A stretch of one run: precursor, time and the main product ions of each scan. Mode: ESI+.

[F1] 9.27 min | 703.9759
172.846/0.072|203.102/0.079|424.336/0.082|521.250/0.072
658.447/0.079|659.473/0.091|661.502/0.076|669.465/1.000
669.968/0.978|670.466/0.406|670.971/0.110|671.467/0.101
683.960/0.110|684.461/0.154|685.461/0.116|685.948/0.097
700.526/0.113|700.882/0.091

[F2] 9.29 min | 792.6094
115.078/0.089|115.110/0.391|117.090/0.330|173.122/0.102
173.153/1.000|174.154/0.155|175.133/0.195|231.196/0.700
232.200/0.128|233.174/0.186|289.235/0.278|291.216/0.141
307.251/0.139|347.279/0.166|349.260/0.129|365.288/0.095
465.338/0.137|755.554/0.087

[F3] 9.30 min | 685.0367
115.109/0.074|173.154/0.121|231.195/0.049|339.285/0.055
427.302/0.053|655.996/0.401|656.496/0.203|656.988/0.083
657.481/0.068|658.475/0.079|658.975/0.057|681.004/0.346
681.056/0.064|681.505/1.000|682.004/0.761|682.506/0.283
682.583/0.058|683.002/0.066

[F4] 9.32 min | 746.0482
115.075/0.099|117.090/0.154|157.123/0.245|564.528/0.097
664.505/0.094|665.012/0.125|666.987/0.300|667.487/0.256
667.989/0.193|669.465/0.843|669.968/0.496|670.467/0.141
677.444/0.091|703.446/0.076|735.048/0.141|737.515/0.078
743.558/1.000|744.060/0.956

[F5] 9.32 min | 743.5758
117.089/0.175|157.121/0.351|173.153/0.149|215.169/0.154
216.173/0.154|233.176/0.181|664.512/0.298|666.989/0.367
667.489/0.165|669.467/1.000|669.966/0.856|670.470/0.367
677.458/0.170|739.429/0.239|739.916/0.175|740.927/0.298
741.528/0.261|741.930/0.207

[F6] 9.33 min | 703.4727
243.176/0.160|284.288/0.074|513.825/0.080|522.536/0.095
656.512/0.117|662.475/0.080|669.466/0.991|669.968/1.000
670.469/0.369|670.972/0.108|671.468/0.114|672.480/0.077
684.963/0.077|700.527/0.185|701.035/0.086|701.236/0.083
701.636/0.089|703.463/0.105

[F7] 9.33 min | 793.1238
115.074/0.266|115.112/0.596|117.091/0.812|159.136/0.288
173.115/0.150|173.154/0.839|174.142/0.169|175.133/1.000
204.165/0.183|231.194/0.547|233.176/0.603|289.234/0.232
291.218/0.554|465.339/0.154|523.380/0.169|669.466/0.296
669.972/0.262|711.958/0.210

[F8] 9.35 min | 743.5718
117.090/0.177|157.123/0.627|215.170/0.133|661.978/0.130
665.037/0.187|666.021/0.160|666.990/0.366|667.495/0.210
669.464/1.000|669.964/0.973|670.474/0.390|670.969/0.317
739.926/0.160|740.424/0.203|740.928/0.150|741.017/0.160
741.439/0.227|741.528/0.290

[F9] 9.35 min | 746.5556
117.087/0.087|157.120/0.128|175.130/0.093|233.171/0.081
307.266/0.075|664.513/0.126|666.989/0.280|667.491/0.424
667.992/0.147|669.465/0.925|669.967/0.541|670.465/0.294
677.441/0.075|686.440/0.108|743.496/0.087|743.557/0.836
744.056/1.000|744.565/0.606

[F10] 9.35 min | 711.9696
175.135/0.091|181.156/0.063|233.177/0.093|629.381/0.091
657.500/0.061|669.466/0.960|669.545/0.068|669.967/1.000
670.468/0.436|670.966/0.210|678.452/0.077|685.455/0.068
686.434/0.075|686.936/0.079|687.932/0.070|688.438/0.065
692.663/0.091|709.881/0.089

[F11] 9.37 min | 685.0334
115.110/0.294|117.090/0.249|173.152/0.658|174.159/0.136
231.196/0.154|233.173/0.284|234.179/0.130|269.719/0.260
289.237/0.117|298.743/0.230|327.763/0.192|356.784/0.137
656.496/0.267|681.003/0.443|681.505/1.000|682.006/0.906
682.510/0.283|683.012/0.124

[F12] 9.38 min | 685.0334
115.111/0.481|117.091/0.219|173.153/1.000|175.132/0.174
231.194/0.552|233.174/0.367|269.719/0.367|273.201/0.159
289.236/0.244|298.739/0.401|327.763/0.265|356.782/0.222
656.002/0.177|681.006/0.279|681.507/0.523|682.009/0.596
682.511/0.182|683.530/0.164

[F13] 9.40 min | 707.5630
115.110/0.168|117.090/0.123|173.153/0.260|233.172/0.100
263.236/0.078|307.260/0.167|669.463/0.216|670.466/0.098
696.482/0.090|699.029/0.087|699.525/0.098|703.995/0.914
704.497/1.000|704.603/0.165|705.000/0.866|705.502/0.245
705.611/0.098|706.004/0.095

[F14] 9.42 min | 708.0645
115.112/0.123|117.090/0.080|173.155/0.163|175.133/0.042
231.197/0.049|233.176/0.048|503.303/0.041|669.965/0.055
685.523/0.042|696.490/0.073|699.040/0.073|699.536/0.061
703.997/0.232|704.498/0.619|704.999/0.528|705.495/0.261
706.002/0.079|706.475/1.000

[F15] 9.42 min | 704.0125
115.111/0.415|116.115/0.119|117.090/0.361|173.154/0.406
231.195/0.244|233.176/0.188|271.131/0.121|307.265/0.150
669.467/0.150|669.960/0.130|695.477/0.336|695.984/0.148
696.479/0.132|699.032/0.152|699.990/1.000|700.494/0.998
700.993/0.325|701.536/0.137

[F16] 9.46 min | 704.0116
115.111/0.339|117.091/0.268|173.153/0.431|174.157/0.089
175.130/0.070|231.197/0.227|233.174/0.125|289.236/0.076
309.219/0.078|695.480/0.205|695.987/0.142|699.029/0.183
699.488/0.082|699.537/0.082|699.991/1.000|700.492/0.903
700.992/0.393|701.537/0.138

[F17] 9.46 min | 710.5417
115.113/0.069|117.091/0.061|173.153/0.111|175.134/0.035
231.195/0.032|289.239/0.022|685.014/0.044|685.513/0.030
699.534/0.028|700.035/0.025|706.474/0.079|706.977/0.129
707.477/0.110|707.548/1.000|707.976/0.066|708.050/0.919
708.479/0.025|708.550/0.423

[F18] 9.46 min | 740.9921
263.035/0.052|622.442/0.050|685.013/0.120|697.350/0.050
698.487/1.000|698.988/0.763|699.487/0.545|699.987/0.156
700.491/0.062|706.476/0.148|706.967/0.050|714.467/0.128
714.964/0.064|716.956/0.084|719.975/0.048|736.591/0.058
738.544/0.094|739.031/0.086

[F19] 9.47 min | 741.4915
173.115/0.070|203.105/0.068|233.160/0.065|257.043/0.076
677.459/0.076|698.488/1.000|698.988/0.757|699.490/0.549
699.994/0.224|706.453/0.070|706.922/0.065|706.969/0.078
709.991/0.089|715.469/0.130|715.967/0.127|716.461/0.132
732.846/0.068|739.037/0.084

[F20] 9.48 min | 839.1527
115.112/0.127|117.090/0.070|159.140/0.078|173.153/0.152
174.139/0.051|231.191/0.063|233.180/0.053|327.762/0.057
429.277/0.066|519.436/0.055|677.511/0.051|698.482/0.178
698.993/0.180|699.491/0.112|706.505/0.051|740.972/0.055
830.614/0.070|839.140/1.000

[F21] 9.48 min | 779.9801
108.087/0.031|175.130/0.038|175.161/0.027|601.417/0.028
696.010/0.195|696.510/0.118|696.641/0.044|697.013/0.077
697.514/0.048|698.487/1.000|698.988/0.704|699.487/0.250
699.995/0.145|700.496/0.032|709.997/0.030|776.473/0.052
777.546/0.047|778.034/0.049

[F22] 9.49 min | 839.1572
115.112/0.494|117.092/1.000|157.125/0.420|159.134/0.407
173.154/0.988|174.153/0.395|175.132/0.284|185.135/0.383
231.193/0.629|233.173/0.580|309.270/0.296|696.497/0.284
698.486/0.506|698.997/0.765|707.477/0.309|716.943/0.284
735.518/0.444|773.043/0.296

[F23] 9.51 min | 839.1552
115.110/0.488|117.092/0.536|139.074/0.208|173.152/1.000
175.134/0.432|231.193/0.224|233.174/0.280|270.214/0.192
302.324/0.192|309.225/0.184|372.224/0.176|387.272/0.176
407.295/0.176|472.887/0.176|698.485/0.496|699.494/0.312
830.660/0.256|837.633/0.240

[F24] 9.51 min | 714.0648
173.152/0.141|186.121/0.045|231.194/0.056|289.234/0.055
356.787/0.059|685.021/0.271|685.522/0.188|686.025/0.080
686.527/0.046|687.495/0.046|688.001/0.058|688.512/0.046
693.657/0.055|710.025/0.348|710.525/1.000|711.025/0.612
711.529/0.345|712.015/0.072

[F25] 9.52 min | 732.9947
115.114/0.065|685.523/0.094|687.507/0.137|689.898/0.070
698.483/1.000|698.898/0.067|698.987/0.782|699.491/0.523
699.991/0.218|705.014/0.070|706.966/0.089|711.464/0.084
713.477/0.127|713.963/0.084|728.946/0.067|729.560/0.151
730.033/0.100|730.541/0.073

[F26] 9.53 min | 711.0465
115.111/0.080|116.116/0.021|117.090/0.044|173.154/0.072
231.196/0.033|685.018/0.074|685.517/0.036|686.019/0.022
699.030/0.021|699.534/0.028|700.033/0.021|706.975/0.079
707.475/0.099|707.546/0.859|707.978/0.078|708.047/1.000
708.549/0.614|709.052/0.148

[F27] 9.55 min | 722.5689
115.111/0.573|117.093/0.933|173.153/1.000|174.159/0.520
176.141/0.373|231.196/0.480|233.176/0.520|685.031/0.493
685.516/0.987|688.004/0.466|698.487/0.839|714.532/0.440
716.524/0.493|718.997/0.360|719.526/0.560|720.036/0.560
720.221/0.680|720.549/0.440

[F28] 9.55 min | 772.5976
157.121/0.494|429.279/0.244|480.388/0.212|693.529/0.462
694.032/0.513|694.527/0.263|696.006/0.833|696.510/0.276
698.492/1.000|698.991/0.378|699.481/0.391|699.991/0.301
706.484/0.250|764.566/0.269|768.426/0.224|770.061/0.282
770.460/0.263|770.546/0.269

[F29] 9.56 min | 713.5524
115.112/0.046|117.090/0.055|173.153/0.071|175.132/0.037
233.172/0.068|269.718/0.040|298.740/0.092|299.237/0.043
685.014/0.143|685.522/0.094|686.517/0.037|687.491/0.056
710.024/0.754|710.524/1.000|711.028/0.711|711.530/0.183
712.032/0.065|713.543/0.050

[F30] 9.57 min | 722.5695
115.112/0.674|117.090/0.403|173.153/1.000|174.158/0.223
231.195/0.309|232.195/0.206|233.173/0.399|289.236/0.202
685.017/0.301|685.522/0.202|686.011/0.167|698.495/0.215
714.038/0.575|714.538/0.434|715.036/0.206|716.516/0.283
720.220/0.219|720.885/0.163

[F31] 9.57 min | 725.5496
115.111/0.077|117.090/0.045|173.152/0.123|174.155/0.032
232.194/0.026|233.175/0.047|289.235/0.046|685.519/0.032
698.493/0.060|698.992/0.043|699.488/0.029|714.037/0.051
714.542/0.058|721.562/0.026|721.866/0.032|722.551/1.000
723.056/0.990|723.555/0.528

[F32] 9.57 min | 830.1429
115.110/0.526|117.090/0.372|173.153/1.000|174.153/0.246
231.194/0.628|233.173/0.435|234.181/0.217|269.712/0.256
289.237/0.319|291.219/0.208|298.741/0.377|327.761/0.357
328.256/0.208|330.237/0.299|356.781/0.266|385.799/0.256
414.819/0.208|741.493/0.290

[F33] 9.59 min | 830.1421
115.112/0.411|117.090/0.498|173.152/1.000|174.155/0.350
175.133/0.219|217.179/0.168|231.195/0.525|233.174/0.630
289.237/0.263|298.739/0.182|299.241/0.168|307.259/0.172
327.764/0.195|356.783/0.178|357.275/0.212|371.235/0.155
405.324/0.239|698.982/0.215

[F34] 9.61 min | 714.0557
115.112/0.666|117.091/0.672|173.153/1.000|175.132/0.344
231.195/0.762|233.176/0.758|243.177/0.180|269.719/0.354
270.216/0.210|272.197/0.208|289.238/0.422|298.741/0.548
327.759/0.320|328.261/0.270|330.236/0.208|710.023/0.254
710.526/0.240|711.026/0.392

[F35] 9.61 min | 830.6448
115.111/0.297|117.091/0.190|173.153/1.000|174.157/0.149
231.196/0.419|233.174/0.312|269.719/0.171|289.235/0.225
298.738/0.107|327.759/0.159|328.268/0.143|347.281/0.104
356.777/0.106|357.281/0.126|365.785/0.107|414.826/0.106
443.846/0.106|698.484/0.091

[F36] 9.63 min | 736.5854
115.112/0.057|117.089/0.097|173.153/0.157|175.131/0.039
227.202/0.040|231.192/0.066|233.172/0.065|698.482/0.077
698.989/0.038|725.000/0.071|725.499/0.040|728.544/0.052
733.016/0.603|733.519/1.000|734.017/0.858|734.465/0.056
734.517/0.433|735.019/0.116

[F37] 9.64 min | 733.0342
115.112/0.268|117.093/0.202|173.153/0.216|231.196/0.103
289.237/0.066|347.282/0.077|698.481/0.077|724.497/0.074
724.999/0.168|728.008/0.121|728.051/0.099|728.506/0.219
729.011/1.000|729.516/0.531|730.010/0.322|730.509/0.064
730.562/0.123|731.051/0.086

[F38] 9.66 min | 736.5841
115.111/0.107|117.091/0.108|159.142/0.025|173.153/0.201
174.158/0.026|175.133/0.029|231.193/0.030|233.175/0.027
289.235/0.035|724.500/0.038|725.001/0.029|728.052/0.037
728.552/0.032|733.018/0.535|733.519/1.000|734.019/0.588
734.520/0.211|735.026/0.113

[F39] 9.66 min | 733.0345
115.112/0.290|117.090/0.134|173.153/0.611|174.156/0.102
231.195/0.109|233.172/0.129|347.279/0.072|445.256/0.080
559.352/0.080|696.440/0.077|724.505/0.172|725.002/0.113
728.056/0.109|728.511/0.235|729.012/1.000|729.513/0.855
730.016/0.364|730.548/0.077

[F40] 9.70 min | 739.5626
115.111/0.037|117.091/0.040|173.154/0.072|231.195/0.024
714.039/0.057|714.537/0.021|735.503/0.075|735.998/0.183
736.398/0.022|736.498/0.158|736.570/0.850|737.000/0.116
737.072/1.000|737.503/0.048|737.573/0.407

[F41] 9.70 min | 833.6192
115.111/0.430|117.091/0.446|173.153/1.000|174.158/0.105
175.132/0.228|231.195/0.429|233.173/0.314|289.236/0.206
291.213/0.144|298.739/0.110|301.219/0.098|347.279/0.108
385.804/0.103|405.320/0.095|830.123/0.849|830.626/0.787
831.127/0.711|831.630/0.370

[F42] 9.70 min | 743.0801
115.111/0.111|117.090/0.122|173.155/0.156|174.159/0.072
261.204/0.067|301.227/0.067|347.282/0.094|365.778/0.067
415.330/0.067|714.043/0.133|714.546/0.150|715.039/0.097
739.047/0.694|739.548/1.000|739.894/0.072|740.047/0.839
740.550/0.469|741.047/0.136

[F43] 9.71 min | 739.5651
115.112/0.053|117.090/0.047|173.153/0.080|231.194/0.024
714.036/0.036|714.539/0.046|728.060/0.032|728.554/0.026
735.491/0.072|735.995/0.152|736.499/0.163|736.568/0.972
737.000/0.080|737.070/1.000|737.500/0.031|737.571/0.484
737.997/0.023

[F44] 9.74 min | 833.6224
115.111/0.372|117.091/0.294|173.153/1.000|174.155/0.132
175.132/0.169|231.195/0.339|233.174/0.229|243.177/0.084
269.719/0.099|289.235/0.296|291.219/0.106|327.761/0.137
347.278/0.146|356.783/0.082|830.121/0.713|830.625/0.877
831.129/0.682|831.630/0.238

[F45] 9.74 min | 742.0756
117.093/0.041|173.153/0.045|231.198/0.043|485.347/0.032
714.041/0.061|714.540/0.065|715.044/0.039|715.559/0.041
717.021/0.055|737.569/0.038|738.074/0.085|738.568/0.053
739.046/1.000|739.184/0.049|739.548/0.813|740.047/0.580
740.308/0.037|740.547/0.152

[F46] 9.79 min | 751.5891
101.098/0.457|115.112/0.556|117.090/0.444|159.142/0.370
173.154/1.000|174.158/0.296|175.135/0.420|186.132/0.309
231.194/0.679|327.758/0.321|429.264/0.346|714.038/0.716
714.557/0.543|715.052/0.469|743.055/0.358|749.042/0.506
749.568/0.420|750.064/0.333

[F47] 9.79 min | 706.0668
115.111/0.336|117.091/0.353|159.137/0.080|173.154/1.000
174.156/0.118|175.132/0.308|203.163/0.088|231.194/0.529
232.197/0.154|233.174/0.371|261.205/0.092|289.236/0.283
290.243/0.078|291.215/0.243|347.277/0.137|349.259/0.241
523.382/0.111|581.428/0.089

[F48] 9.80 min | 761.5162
186.121/0.084|281.250/0.143|302.214/0.072|337.742/0.075
371.101/0.084|451.665/0.102|592.411/0.069|715.041/0.107
727.506/1.000|728.010/0.830|728.510/0.388|729.010/0.179
731.973/0.078|758.063/0.125|758.605/0.069|759.555/0.096
759.599/0.090|759.901/0.128

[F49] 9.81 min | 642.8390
115.074/0.247|117.090/0.586|173.155/0.926|175.131/0.346
231.191/0.389|233.173/0.747|272.201/0.290|298.744/0.272
429.289/0.303|543.373/0.247|636.817/0.975|637.150/1.000
637.487/0.494|637.814/0.272|638.148/0.383|638.468/0.364
638.801/0.500|640.940/0.420

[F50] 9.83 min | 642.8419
115.110/0.265|117.091/0.882|173.156/0.755|175.131/0.643
231.198/0.679|233.173/0.536|301.214/0.240|330.243/0.235
427.287/0.286|636.815/0.878|637.146/1.000|637.486/0.837
637.817/0.424|638.465/0.546|638.799/0.939|639.138/0.612
640.448/0.342|640.794/0.240

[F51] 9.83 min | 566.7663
173.151/0.312|214.153/0.242|231.194/0.220|233.177/0.473
243.174/0.317|270.219/0.215|289.258/0.220|298.741/0.236
327.765/0.236|388.273/0.312|405.326/0.296|559.424/0.376
559.765/0.269|561.082/0.494|561.413/1.000|561.748/0.457
563.066/0.350|565.099/0.312

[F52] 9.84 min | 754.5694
115.111/0.072|117.090/0.057|173.153/0.158|175.133/0.030
231.194/0.043|233.174/0.039|743.061/0.043|743.558/0.034
751.574/1.000|752.075/0.872|752.577/0.376

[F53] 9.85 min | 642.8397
117.091/0.459|173.153/0.392|174.154/0.117|214.154/0.120
231.196/0.164|233.173/0.357|289.237/0.148|298.742/0.135
429.280/0.122|636.815/1.000|637.148/0.501|637.480/0.344
637.818/0.361|638.151/0.164|638.467/0.255|638.805/0.472
639.138/0.348|640.120/0.137

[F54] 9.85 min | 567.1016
115.111/0.527|117.091/0.586|173.154/0.586|214.153/0.669
243.178/0.503|269.718/0.710|272.199/0.686|301.219/0.467
559.429/0.586|559.762/0.497|560.089/0.521|561.075/0.929
561.414/1.000|561.747/0.604|562.082/0.580|562.730/0.627
563.069/0.539|565.440/0.822

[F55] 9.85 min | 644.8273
115.110/0.124|117.090/0.225|173.153/0.250|175.134/0.138
231.196/0.100|269.717/0.168|298.738/0.116|301.219/0.088
356.781/0.113|636.813/0.314|637.149/0.525|637.483/0.306
638.467/0.449|638.799/0.234|639.140/0.180|642.491/0.959
642.825/1.000|643.159/0.718

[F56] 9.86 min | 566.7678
173.153/0.383|175.131/0.358|231.194/0.329|233.171/0.519
243.177/0.285|272.195/0.405|298.739/0.285|301.720/0.307
327.760/0.294|559.426/0.449|559.760/0.563|561.076/0.649
561.410/1.000|561.749/0.535|562.078/0.263|562.727/0.541
563.065/0.263|565.094/0.560

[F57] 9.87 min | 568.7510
115.111/0.188|173.153/0.304|214.154/0.286|233.172/0.281
269.717/0.137|272.196/0.370|299.242/0.118|301.215/0.178
369.256/0.133|559.757/0.240|561.080/0.357|561.413/0.383
561.747/0.157|562.082/0.239|562.724/0.213|563.063/0.128
566.754/1.000|567.088/0.683

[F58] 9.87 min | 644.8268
117.090/0.169|173.153/0.262|214.156/0.084|231.193/0.122
233.174/0.107|269.714/0.085|298.740/0.098|636.817/0.331
637.148/0.324|637.485/0.229|637.815/0.077|638.462/0.142
638.803/0.283|639.128/0.083|642.491/0.607|642.826/1.000
643.160/0.603|643.280/0.085

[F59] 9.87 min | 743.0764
115.111/0.661|173.154/1.000|175.129/0.370|231.196/0.667
233.173/0.661|269.718/0.521|291.215/0.321|298.738/0.388
299.240/0.370|327.766/0.442|328.257/0.394|356.782/0.394
734.538/0.309|739.545/0.721|740.047/0.691|740.551/0.546
741.055/0.509|741.541/0.533

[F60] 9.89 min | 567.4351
117.091/0.217|173.151/0.234|214.158/0.300|231.195/0.283
233.177/0.376|243.174/0.393|269.719/0.445|298.738/0.255
301.220/0.286|359.260/0.238|559.760/0.562|561.076/1.000
561.413/0.731|561.747/0.303|562.081/0.228|562.732/0.276
563.393/0.238|565.430/0.379

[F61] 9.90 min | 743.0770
115.112/0.532|117.091/0.473|173.154/0.924|174.156/0.257
175.134/0.460|214.153/0.274|231.196/1.000|233.173/0.224
251.184/0.236|269.718/0.431|270.221/0.456|289.240/0.308
298.739/0.523|327.763/0.304|356.779/0.295|357.279/0.232
385.800/0.338|386.302/0.211

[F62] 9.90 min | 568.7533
117.091/0.185|173.154/0.269|214.155/0.161|233.173/0.261
243.176/0.300|269.717/0.165|301.215/0.238|327.763/0.192
342.262/0.185|559.427/0.185|561.075/0.461|561.411/0.600
561.746/0.281|562.093/0.185|562.731/0.458|563.734/0.177
566.748/1.000|567.086/0.808

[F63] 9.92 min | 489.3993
173.152/0.151|187.125/0.158|193.116/0.167|203.111/0.273
214.151/0.170|222.136/0.158|223.126/0.158|289.128/0.180
290.161/0.138|321.211/0.588|322.214/0.154|339.220/1.000
340.226/0.370|357.232/0.396|358.236/0.170|376.241/0.180
483.326/0.193|483.676/0.180

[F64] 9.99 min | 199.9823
96.961/0.102|113.965/0.112|114.959/0.180|115.980/0.177
117.933/0.152|128.952/0.121|130.963/0.106|131.974/0.099
135.947/0.102|148.976/0.093|156.968/0.109|158.006/0.106
158.960/1.000|159.965/0.149|160.972/0.109|176.972/0.261
177.979/0.168|178.966/0.127

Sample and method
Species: Homo sapiens
Acquired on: maXis
Sample: material: skin swab
Dataset: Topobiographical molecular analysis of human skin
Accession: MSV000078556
